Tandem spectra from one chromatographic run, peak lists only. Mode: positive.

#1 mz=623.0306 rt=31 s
#Ion m/z | Relative
623.030 | 100
540.006 | 86
393.967 | 77
477.986 | 53
331.956 | 46
413.979 | 44
558.019 | 34
415.971 | 28
269.938 | 27
457.974 | 25
247.933 | 24
375.973 | 24
541.006 | 24
351.969 | 23
208.966 | 21
602.024 | 20
185.948 | 19
289.945 | 19
477.001 | 18
207.983 | 17
333.951 | 17
455.984 | 17
354.034 | 16

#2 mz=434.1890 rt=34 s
#Ion m/z | Relative
434.189 | 100
201.068 | 12
169.098 | 9
240.169 | 4
335.251 | 4
257.194 | 3
267.187 | 3
272.143 | 3
368.232 | 3
416.179 | 3
306.130 | 3
316.741 | 3
107.992 | 3
337.274 | 3
204.091 | 3
159.059 | 3
151.086 | 3
323.158 | 3
127.085 | 3
235.051 | 2
183.113 | 2
200.082 | 2
198.159 | 2
432.229 | 2
195.117 | 2
212.159 | 2
305.155 | 2
218.099 | 2

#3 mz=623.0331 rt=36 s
#Ion m/z | Relative
623.032 | 100
203.090 | 73
540.002 | 70
185.082 | 66
143.071 | 60
393.969 | 55
558.008 | 49
279.146 | 47
221.102 | 43
166.089 | 36
331.960 | 34
415.969 | 34
351.960 | 28
455.989 | 28
475.994 | 27
477.991 | 26
155.068 | 25
247.929 | 24
243.127 | 23
541.009 | 21
289.941 | 21
413.977 | 20
204.090 | 20
290.919 | 19
414.961 | 19
280.143 | 18
621.254 | 17
269.934 | 17

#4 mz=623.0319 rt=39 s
#Ion m/z | Relative
623.032 | 100
540.005 | 97
143.071 | 88
279.144 | 63
477.987 | 63
475.993 | 61
185.081 | 59
166.085 | 56
221.101 | 51
413.977 | 44
331.953 | 39
203.090 | 36
268.980 | 35
349.964 | 35
120.079 | 35
269.935 | 34
393.971 | 31
290.923 | 29
415.972 | 29
222.100 | 28
478.993 | 28
395.965 | 27
455.985 | 27
243.129 | 25
289.943 | 25
457.984 | 25
351.953 | 22
291.940 | 22

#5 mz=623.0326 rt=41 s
#Ion m/z | Relative
540.002 | 100
623.029 | 98
477.988 | 73
143.070 | 67
393.968 | 52
558.011 | 50
221.103 | 49
185.079 | 46
415.968 | 32
166.086 | 32
413.974 | 28
455.986 | 27
289.942 | 26
203.092 | 26
475.991 | 25
311.955 | 24
279.137 | 24
144.074 | 23
204.098 | 22
331.954 | 21
541.005 | 21
269.940 | 21
329.955 | 21
268.980 | 20
287.946 | 19
351.964 | 19
248.001 | 19
373.955 | 19

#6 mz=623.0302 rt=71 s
#Ion m/z | Relative
623.029 | 100
540.004 | 85
477.987 | 61
558.016 | 50
393.967 | 35
455.994 | 29
475.991 | 29
222.105 | 27
204.972 | 27
331.952 | 26
289.947 | 24
329.963 | 22
332.946 | 21
203.091 | 18
351.955 | 17
457.987 | 17
415.969 | 15
395.954 | 15
309.952 | 15
143.074 | 14
353.956 | 14
413.971 | 14
288.934 | 13
227.939 | 13
559.012 | 13
248.978 | 12
541.011 | 12
478.990 | 11

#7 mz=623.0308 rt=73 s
#Ion m/z | Relative
623.027 | 100
540.011 | 81
477.989 | 56
393.972 | 54
558.020 | 48
413.981 | 43
331.955 | 38
457.980 | 33
269.936 | 32
289.939 | 31
221.101 | 30
329.957 | 30
254.932 | 27
353.959 | 27
475.994 | 23
351.961 | 22
455.982 | 22
185.081 | 22
267.938 | 21
373.962 | 21
416.954 | 20
203.089 | 19
415.973 | 19
391.976 | 18
334.935 | 18
312.008 | 18
290.929 | 17
285.945 | 17

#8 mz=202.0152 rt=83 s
#Ion m/z | Relative
188.070 | 100
146.061 | 62
118.065 | 40
144.079 | 28
143.073 | 21
132.082 | 20
117.068 | 12
159.093 | 11
130.063 | 10
142.062 | 7
115.056 | 7
170.060 | 6
119.073 | 4
120.081 | 4

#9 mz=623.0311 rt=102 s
#Ion m/z | Relative
540.005 | 100
623.031 | 76
475.998 | 46
477.990 | 44
393.969 | 42
558.015 | 41
413.975 | 40
289.947 | 30
415.968 | 27
331.954 | 24
351.958 | 22
335.255 | 21
245.937 | 19
541.014 | 18
458.033 | 17
292.922 | 16
274.927 | 16
269.938 | 15
411.982 | 15
287.947 | 15
353.949 | 14
373.974 | 14
265.945 | 14
391.983 | 13
435.981 | 13
329.958 | 13
311.968 | 12
167.998 | 11

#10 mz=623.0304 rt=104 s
#Ion m/z | Relative
623.029 | 100
540.005 | 75
475.990 | 47
393.968 | 39
477.991 | 32
415.970 | 31
354.935 | 31
455.989 | 31
352.943 | 30
541.005 | 30
289.945 | 29
413.981 | 26
558.009 | 26
333.953 | 25
371.967 | 24
331.953 | 20
269.939 | 20
351.963 | 19
414.957 | 18
416.950 | 18
309.953 | 17
395.977 | 17
274.931 | 17
353.952 | 16
267.948 | 16
204.968 | 14
373.958 | 14
285.951 | 13

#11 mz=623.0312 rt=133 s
#Ion m/z | Relative
540.003 | 100
623.031 | 89
477.987 | 62
331.955 | 55
558.018 | 54
413.977 | 50
475.996 | 48
393.970 | 45
455.990 | 37
287.953 | 36
411.980 | 30
290.930 | 26
351.960 | 26
246.918 | 23
245.949 | 21
329.954 | 20
415.972 | 17
520.000 | 17
352.944 | 16
416.968 | 16
227.934 | 15
457.981 | 15
373.961 | 14
353.946 | 14
371.981 | 13
456.986 | 12
204.967 | 11

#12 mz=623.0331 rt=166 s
#Ion m/z | Relative
623.034 | 100
540.009 | 49
393.972 | 40
558.018 | 34
475.993 | 33
245.935 | 29
331.954 | 28
413.977 | 26
477.990 | 24
455.989 | 24
292.923 | 17
270.000 | 15
221.100 | 15
290.917 | 15
395.968 | 15
411.990 | 14
269.936 | 13
456.983 | 13
541.007 | 12
415.971 | 11
457.990 | 10
351.960 | 10
289.948 | 10
620.586 | 9

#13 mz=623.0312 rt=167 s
#Ion m/z | Relative
623.034 | 100
540.002 | 81
393.970 | 56
455.990 | 49
558.016 | 42
143.070 | 32
559.014 | 26
395.969 | 26
475.993 | 26
353.954 | 25
351.959 | 25
331.958 | 23
309.947 | 22
203.096 | 22
221.101 | 21
290.925 | 21
352.948 | 21
371.966 | 20
477.989 | 20
245.935 | 18
208.965 | 17
311.943 | 17
269.934 | 16
289.997 | 16
373.962 | 16
602.023 | 16
279.144 | 15
289.940 | 15

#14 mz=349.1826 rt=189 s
#Ion m/z | Relative
349.183 | 100
189.099 | 15
120.080 | 9
143.116 | 9
259.096 | 8
213.085 | 8
102.055 | 8
188.096 | 7
245.140 | 7
162.095 | 6
166.083 | 6
347.114 | 6
230.114 | 6
110.072 | 6
147.110 | 6

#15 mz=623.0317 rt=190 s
#Ion m/z | Relative
623.029 | 100
540.005 | 61
477.986 | 47
393.974 | 43
351.961 | 30
558.013 | 29
331.951 | 22
475.986 | 20
206.973 | 19
143.070 | 19
319.169 | 19
413.980 | 19
373.962 | 18
455.982 | 18
287.946 | 17
289.941 | 17
371.974 | 16
291.943 | 16
415.982 | 15
349.967 | 14
129.097 | 14
311.946 | 13
267.944 | 11
159.073 | 11
204.089 | 11
295.173 | 11
316.948 | 11
244.126 | 11

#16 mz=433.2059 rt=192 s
#Ion m/z | Relative
433.203 | 100
431.247 | 13
203.142 | 10
110.071 | 9
223.109 | 9
132.086 | 8
203.104 | 6
431.150 | 6
129.064 | 5
182.074 | 5
195.074 | 5
120.083 | 5

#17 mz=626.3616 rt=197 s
#Ion m/z | Relative
626.361 | 100
158.091 | 17
623.032 | 15
211.108 | 15
339.168 | 12
397.212 | 12
271.178 | 10
175.121 | 9
101.071 | 9
624.293 | 8
197.128 | 8
116.068 | 8
204.085 | 7
213.122 | 7
186.125 | 7
159.115 | 7
300.160 | 6
624.055 | 6
183.115 | 6
195.116 | 6
398.150 | 6
272.173 | 5
623.381 | 5
235.130 | 4
147.115 | 4
201.118 | 4
411.217 | 4

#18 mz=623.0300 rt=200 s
#Ion m/z | Relative
623.031 | 100
540.006 | 57
558.017 | 32
455.981 | 19
271.173 | 18
457.989 | 16
300.155 | 15
397.203 | 14
621.260 | 13
475.991 | 12
183.113 | 12
393.969 | 11
415.972 | 11
514.234 | 10
199.181 | 9

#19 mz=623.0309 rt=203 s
#Ion m/z | Relative
475.992 | 100
623.036 | 77
477.985 | 71
540.005 | 43
455.985 | 41
413.976 | 37
415.972 | 36
187.105 | 33
269.936 | 30
393.966 | 30
558.019 | 30
541.007 | 30
212.064 | 29
411.980 | 29
289.943 | 29
331.954 | 26
155.079 | 25
268.158 | 25
371.964 | 25
621.292 | 24
245.931 | 23
349.962 | 22
397.208 | 22
201.122 | 21
351.961 | 20
309.950 | 20
247.933 | 18
195.109 | 17

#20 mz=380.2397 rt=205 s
#Ion m/z | Relative
143.117 | 100
171.113 | 48
371.233 | 25
295.189 | 22
175.118 | 22
173.128 | 21
271.175 | 19
189.087 | 16
116.069 | 15
144.121 | 14
272.162 | 13
187.107 | 12
201.123 | 11
215.101 | 11
166.085 | 9
188.110 | 9
288.205 | 9
172.116 | 8
171.080 | 8
158.092 | 8
380.243 | 8
286.178 | 7
284.161 | 7
157.135 | 7
371.735 | 7
335.703 | 6
162.068 | 6
199.185 | 6

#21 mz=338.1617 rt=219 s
#Ion m/z | Relative
338.163 | 100
133.085 | 12
230.115 | 10
99.042 | 8
327.175 | 8
171.112 | 8
206.104 | 8
327.675 | 8
335.656 | 8
151.099 | 7
303.141 | 7
137.062 | 7
261.131 | 7
175.095 | 7
166.091 | 7
204.125 | 6
287.148 | 6
305.155 | 6
336.249 | 6
182.044 | 6
208.021 | 5
336.162 | 5
284.145 | 5
143.118 | 5
131.086 | 5
277.122 | 5
291.126 | 5
335.150 | 4

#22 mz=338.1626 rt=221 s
#Ion m/z | Relative
338.161 | 100
305.156 | 12
171.110 | 11
319.099 | 10
143.117 | 9
199.098 | 9
336.204 | 8
327.170 | 8
162.063 | 8
217.105 | 8
230.113 | 8
161.063 | 7
164.073 | 7
166.089 | 7
306.163 | 7
120.080 | 7
252.128 | 6
336.168 | 6
133.085 | 6
274.130 | 6
174.084 | 6
239.118 | 6
278.152 | 6
186.087 | 5
335.666 | 5
159.091 | 5
207.051 | 5
327.670 | 5

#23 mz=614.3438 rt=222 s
#Ion m/z | Relative
614.343 | 100
201.129 | 4
157.098 | 4
611.319 | 4
352.160 | 4
612.328 | 3
611.397 | 3
195.112 | 3
387.220 | 3
120.079 | 3
492.229 | 3
133.086 | 3
167.080 | 3
251.081 | 3
248.123 | 3

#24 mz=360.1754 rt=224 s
#Ion m/z | Relative
360.176 | 100
349.182 | 18
208.100 | 18
230.114 | 15
357.668 | 13
358.170 | 12
349.682 | 11
133.086 | 9
227.174 | 8
347.169 | 8
303.142 | 7
305.161 | 7
327.670 | 7
331.174 | 7
120.082 | 5
186.086 | 5
171.110 | 5
261.128 | 5
294.181 | 5
199.185 | 5
173.079 | 5
350.188 | 5
270.160 | 4
358.266 | 4
147.044 | 4
199.097 | 4
262.131 | 4
183.147 | 4

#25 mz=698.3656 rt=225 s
#Ion m/z | Relative
698.364 | 100
695.302 | 7
136.078 | 6
695.407 | 6
694.417 | 6
482.695 | 5
696.286 | 5
682.252 | 4
695.350 | 4

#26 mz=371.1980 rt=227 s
#Ion m/z | Relative
133.085 | 100
219.122 | 61
177.113 | 56
263.148 | 50
197.110 | 50
241.134 | 47
360.206 | 47
349.182 | 47
208.100 | 41
230.113 | 40
303.142 | 39
305.157 | 39
347.166 | 37
252.127 | 32
111.044 | 31
274.140 | 30
261.131 | 30
371.196 | 25
155.070 | 25
144.077 | 24
99.045 | 22
360.712 | 22
350.181 | 21
189.104 | 21
195.120 | 21
285.161 | 20
218.114 | 20
217.108 | 19

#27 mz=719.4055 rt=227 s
#Ion m/z | Relative
719.406 | 100
133.085 | 18
177.113 | 13
155.069 | 12
221.138 | 10
437.242 | 9
305.162 | 8
717.365 | 7
675.375 | 6
99.043 | 6
393.216 | 6
199.104 | 6
716.410 | 5
481.271 | 5
175.095 | 5
243.118 | 5
309.187 | 5
137.059 | 5
265.166 | 5
587.323 | 5
525.289 | 5
327.198 | 4
353.218 | 4
197.128 | 4
331.172 | 4
213.122 | 4
229.153 | 4
178.111 | 4

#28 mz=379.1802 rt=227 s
#Ion m/z | Relative
360.206 | 100
379.178 | 99
371.198 | 71
133.085 | 63
177.113 | 47
252.125 | 36
230.114 | 31
263.148 | 30
208.101 | 29
241.135 | 29
274.138 | 27
368.718 | 26
219.121 | 26
261.129 | 23
305.158 | 22
349.181 | 21
285.163 | 20
347.167 | 20
371.696 | 19
175.094 | 18
213.158 | 16
360.712 | 15
166.091 | 15
372.693 | 14
307.174 | 13
350.188 | 13
129.057 | 12
197.111 | 12

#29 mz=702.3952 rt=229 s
#Ion m/z | Relative
702.394 | 100
700.315 | 11
173.126 | 11
165.051 | 11
231.110 | 9
612.281 | 8
136.076 | 8
295.156 | 8
700.437 | 7
700.345 | 7
699.446 | 7
167.069 | 6
363.182 | 6
681.422 | 6
279.127 | 6
395.158 | 6
262.117 | 5
234.124 | 5

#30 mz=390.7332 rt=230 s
#Ion m/z | Relative
133.086 | 100
382.219 | 96
177.113 | 48
241.135 | 47
263.149 | 46
307.177 | 32
219.123 | 28
175.096 | 27
252.128 | 26
382.720 | 26
239.146 | 25
261.133 | 25
155.070 | 24
303.143 | 24
305.156 | 24
347.165 | 23
129.054 | 20
221.136 | 20
99.044 | 20
283.173 | 19
180.101 | 19
285.162 | 18
243.120 | 18
195.122 | 17
111.044 | 17
349.184 | 17
188.106 | 16
230.114 | 16

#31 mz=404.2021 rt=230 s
#Ion m/z | Relative
404.202 | 100
393.713 | 23
393.210 | 23
230.112 | 16
391.194 | 12
133.085 | 11
177.113 | 9
261.131 | 8
208.099 | 8
305.157 | 8
394.209 | 7
252.127 | 7
375.196 | 6
402.201 | 6
401.692 | 6
349.184 | 6
303.139 | 5
347.167 | 5
296.151 | 5
186.087 | 5
155.070 | 5
274.139 | 5
331.169 | 4
196.104 | 4
99.045 | 4
306.160 | 4
166.089 | 4
188.105 | 4

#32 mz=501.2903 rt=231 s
#Ion m/z | Relative
201.123 | 100
133.085 | 61
229.154 | 54
229.116 | 49
177.113 | 43
490.266 | 43
195.122 | 38
199.096 | 29
155.070 | 28
243.123 | 28
239.149 | 28
328.188 | 26
287.148 | 25
305.159 | 24
316.183 | 23
498.249 | 22
283.175 | 22
151.094 | 22
490.779 | 18
327.199 | 18
331.175 | 18
261.131 | 16
393.210 | 16
111.044 | 15
498.752 | 15
95.049 | 15
491.272 | 15
437.233 | 14

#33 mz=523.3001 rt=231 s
#Ion m/z | Relative
512.282 | 100
512.782 | 47
520.262 | 47
520.765 | 45
521.262 | 45
133.085 | 41
393.210 | 37
177.111 | 35
349.185 | 31
305.156 | 29
513.281 | 24
350.188 | 22
217.106 | 20
261.133 | 20
195.125 | 20
437.234 | 20
243.119 | 18
490.273 | 16
513.790 | 15
173.079 | 15
287.148 | 15
239.148 | 15
331.172 | 15
155.071 | 14
134.088 | 13
327.199 | 13
111.043 | 12
438.234 | 12

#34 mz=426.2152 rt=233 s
#Ion m/z | Relative
426.216 | 100
415.223 | 24
133.087 | 16
303.168 | 16
252.124 | 16
415.726 | 15
393.211 | 15
274.141 | 14
180.101 | 14
419.222 | 14
347.168 | 13
177.113 | 13
416.229 | 13
301.153 | 11
423.707 | 11
391.194 | 10
349.185 | 10
305.154 | 10
217.106 | 9
239.152 | 9
296.151 | 8
340.183 | 8
318.168 | 7
205.117 | 7
303.140 | 7
253.129 | 7
197.108 | 7
188.069 | 7

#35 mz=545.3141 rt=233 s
#Ion m/z | Relative
534.294 | 100
534.797 | 53
133.086 | 43
542.276 | 30
542.782 | 24
349.184 | 20
535.297 | 19
177.112 | 18
217.104 | 16
437.235 | 15
543.292 | 14
239.147 | 14
261.131 | 12
305.157 | 11
155.071 | 11
481.260 | 10
371.223 | 10
393.212 | 10
535.800 | 9
327.202 | 9
415.225 | 9
331.174 | 9
173.080 | 9
195.123 | 8
243.124 | 8
419.225 | 8
287.148 | 7
178.115 | 7

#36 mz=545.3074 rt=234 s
#Ion m/z | Relative
534.295 | 100
534.796 | 45
133.086 | 40
542.275 | 32
542.783 | 28
535.299 | 24
217.105 | 24
393.207 | 23
349.182 | 21
305.156 | 19
261.131 | 17
177.112 | 17
437.238 | 14
243.122 | 12
490.263 | 12
287.149 | 11
199.094 | 11
239.149 | 11
543.288 | 11
173.079 | 11
415.252 | 11
525.287 | 10
481.262 | 10
195.124 | 9
283.146 | 9
155.070 | 9
283.176 | 9
371.233 | 8

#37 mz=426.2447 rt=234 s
#Ion m/z | Relative
133.085 | 100
177.113 | 96
219.123 | 56
263.147 | 42
155.069 | 39
426.246 | 33
122.064 | 32
241.133 | 31
188.104 | 31
175.097 | 27
166.091 | 26
285.163 | 23
144.077 | 21
261.133 | 21
111.045 | 20
417.240 | 20
239.150 | 20
371.230 | 19
199.095 | 19
327.201 | 19
221.136 | 18
129.054 | 18
349.185 | 17
232.128 | 16
305.154 | 16
134.088 | 16
99.046 | 15
197.109 | 15

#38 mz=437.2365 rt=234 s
#Ion m/z | Relative
133.085 | 100
177.112 | 56
437.239 | 47
241.133 | 42
349.181 | 38
426.244 | 35
263.149 | 35
252.127 | 33
166.090 | 31
285.160 | 25
307.175 | 22
155.069 | 21
218.112 | 21
144.077 | 21
296.150 | 20
208.099 | 20
175.097 | 20
393.207 | 20
197.112 | 19
230.114 | 19
351.200 | 19
331.173 | 19
265.165 | 18
305.156 | 18
274.139 | 17
394.210 | 17
435.219 | 16
426.749 | 16

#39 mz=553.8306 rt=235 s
#Ion m/z | Relative
133.086 | 100
545.317 | 72
553.830 | 49
177.112 | 46
545.819 | 38
195.122 | 25
331.175 | 23
155.071 | 22
239.147 | 22
287.149 | 22
546.318 | 21
243.121 | 18
137.059 | 17
199.095 | 17
393.209 | 17
349.183 | 16
305.157 | 15
111.044 | 14
375.202 | 13
546.820 | 13
151.097 | 13
316.182 | 13
481.265 | 12
250.137 | 12
261.134 | 11
371.201 | 11
437.234 | 10
523.306 | 10

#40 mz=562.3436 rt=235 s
#Ion m/z | Relative
556.308 | 100
545.317 | 61
553.830 | 47
556.810 | 34
133.085 | 32
545.819 | 28
554.329 | 27
177.111 | 16
437.236 | 16
217.105 | 15
546.319 | 14
261.130 | 12
557.309 | 12
393.210 | 11
349.183 | 11
554.831 | 11
562.337 | 10
243.122 | 10
305.158 | 9
287.147 | 8
137.060 | 7
481.261 | 6
331.178 | 6
546.823 | 6
523.304 | 6
199.097 | 6
327.170 | 6
534.295 | 6

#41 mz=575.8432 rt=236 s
#Ion m/z | Relative
567.330 | 100
133.086 | 68
177.113 | 65
567.831 | 62
575.845 | 56
239.152 | 38
568.338 | 25
349.186 | 24
481.260 | 23
287.148 | 22
393.213 | 22
327.200 | 22
199.097 | 16
137.061 | 15
375.199 | 15
415.252 | 15
243.121 | 14
283.177 | 14
195.123 | 14
294.170 | 14
419.227 | 13
217.104 | 13
437.235 | 13
507.277 | 13
360.206 | 13
331.176 | 12
240.153 | 12
433.211 | 12

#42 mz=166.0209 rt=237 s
#Ion m/z | Relative
166.020 | 100
134.047 | 21
137.017 | 19
138.024 | 11
108.045 | 4
106.029 | 3
133.038 | 3
138.002 | 3
111.013 | 3
107.036 | 3
105.043 | 3
121.041 | 2

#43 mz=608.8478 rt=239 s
#Ion m/z | Relative
600.336 | 100
600.836 | 60
608.844 | 45
597.858 | 44
133.086 | 43
598.359 | 35
589.345 | 29
177.112 | 29
589.845 | 21
601.337 | 21
305.157 | 14
481.261 | 14
349.183 | 13
437.235 | 13
393.211 | 13
606.369 | 12
606.872 | 11
598.859 | 11
217.106 | 11
261.132 | 10
199.095 | 9
590.346 | 8
331.176 | 8
283.175 | 8
525.290 | 8
287.149 | 7
221.138 | 7
239.149 | 7

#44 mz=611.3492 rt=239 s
#Ion m/z | Relative
600.336 | 100
600.837 | 99
133.086 | 63
608.839 | 54
609.344 | 39
608.318 | 38
177.113 | 37
601.338 | 35
437.237 | 28
393.208 | 28
609.847 | 19
349.184 | 19
305.157 | 16
481.263 | 15
287.149 | 14
217.105 | 14
221.139 | 13
261.132 | 13
155.070 | 12
601.834 | 12
331.175 | 12
111.044 | 12
239.148 | 12
283.175 | 11
199.094 | 10
195.120 | 9
243.124 | 9
265.163 | 9

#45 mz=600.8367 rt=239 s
#Ion m/z | Relative
133.086 | 100
589.341 | 58
177.111 | 40
589.845 | 33
600.836 | 31
598.357 | 29
597.859 | 25
393.209 | 19
598.858 | 19
287.153 | 19
305.158 | 18
590.348 | 18
195.122 | 18
375.201 | 18
283.174 | 18
437.236 | 17
261.132 | 17
481.260 | 17
349.183 | 16
243.122 | 14
331.177 | 14
199.094 | 12
221.140 | 11
217.105 | 11
155.071 | 10
590.852 | 10
178.116 | 9
525.287 | 9

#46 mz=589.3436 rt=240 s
#Ion m/z | Relative
133.086 | 100
589.341 | 77
177.111 | 76
283.175 | 38
239.149 | 34
331.174 | 28
243.122 | 24
155.069 | 23
415.253 | 23
327.201 | 19
287.148 | 19
375.203 | 19
316.178 | 16
221.137 | 16
111.042 | 15
195.123 | 15
393.209 | 15
338.195 | 14
294.168 | 13
578.318 | 12
371.228 | 12
175.097 | 11
587.328 | 11
586.825 | 11
228.127 | 11
134.090 | 10
459.278 | 10
217.106 | 10

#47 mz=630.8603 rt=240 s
#Ion m/z | Relative
622.348 | 100
622.849 | 67
619.870 | 58
630.856 | 58
133.086 | 47
620.372 | 44
611.356 | 31
623.350 | 24
628.885 | 19
620.871 | 18
177.112 | 16
628.382 | 16
611.858 | 15
305.157 | 12
349.182 | 12
437.234 | 11
261.131 | 9
393.210 | 9
481.263 | 8
283.173 | 8
217.104 | 8
621.371 | 8
612.357 | 7
287.149 | 7
623.848 | 7
243.121 | 7
239.150 | 6
327.202 | 5

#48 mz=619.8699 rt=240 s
#Ion m/z | Relative
619.869 | 100
133.086 | 86
611.357 | 85
611.859 | 55
177.112 | 42
327.201 | 19
612.356 | 19
261.131 | 19
437.233 | 18
239.149 | 18
155.069 | 16
305.157 | 16
481.264 | 16
199.096 | 15
393.210 | 15
349.184 | 14
287.150 | 13
111.044 | 13
195.122 | 12
137.060 | 12
221.140 | 12
331.174 | 10
134.089 | 10
375.202 | 9
419.221 | 9
217.104 | 8
243.124 | 8
157.086 | 8

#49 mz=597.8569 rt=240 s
#Ion m/z | Relative
133.086 | 100
589.341 | 42
481.261 | 28
349.182 | 28
589.842 | 25
597.856 | 25
177.112 | 24
590.345 | 21
283.175 | 21
113.057 | 19
331.173 | 18
393.207 | 18
287.151 | 17
375.199 | 17
195.122 | 17
221.137 | 16
437.239 | 15
371.221 | 14
243.122 | 14
567.325 | 14
239.147 | 12
199.094 | 12
294.165 | 12
525.297 | 11
175.097 | 11
344.223 | 11
440.177 | 10
327.200 | 10

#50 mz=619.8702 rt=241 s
#Ion m/z | Relative
619.869 | 100
133.086 | 83
177.112 | 64
611.354 | 59
611.855 | 50
261.129 | 27
349.181 | 25
393.205 | 25
283.175 | 24
239.148 | 22
612.362 | 22
155.072 | 21
481.259 | 20
131.070 | 19
331.172 | 19
217.100 | 18
305.157 | 18
375.203 | 18
437.235 | 18
287.149 | 18
415.253 | 16
327.199 | 15
221.137 | 15
243.122 | 15
175.097 | 13
195.122 | 13
371.232 | 13
178.114 | 12

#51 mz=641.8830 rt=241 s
#Ion m/z | Relative
641.882 | 100
133.086 | 75
633.370 | 66
633.871 | 65
177.112 | 53
437.235 | 24
634.374 | 24
239.149 | 19
287.148 | 17
305.157 | 15
393.208 | 13
221.136 | 13
331.173 | 13
261.132 | 12
243.121 | 11
195.123 | 11
294.167 | 11
481.262 | 11
199.096 | 11
217.105 | 11
111.044 | 10
155.070 | 10
622.345 | 10
283.178 | 10
349.185 | 10
175.098 | 9
634.873 | 9
419.226 | 8

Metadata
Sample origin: Homo sapiens
MS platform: maXis
Study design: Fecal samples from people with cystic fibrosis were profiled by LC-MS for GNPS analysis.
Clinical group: cystic fibrosis
Material: feces
Study: CF Fecal study
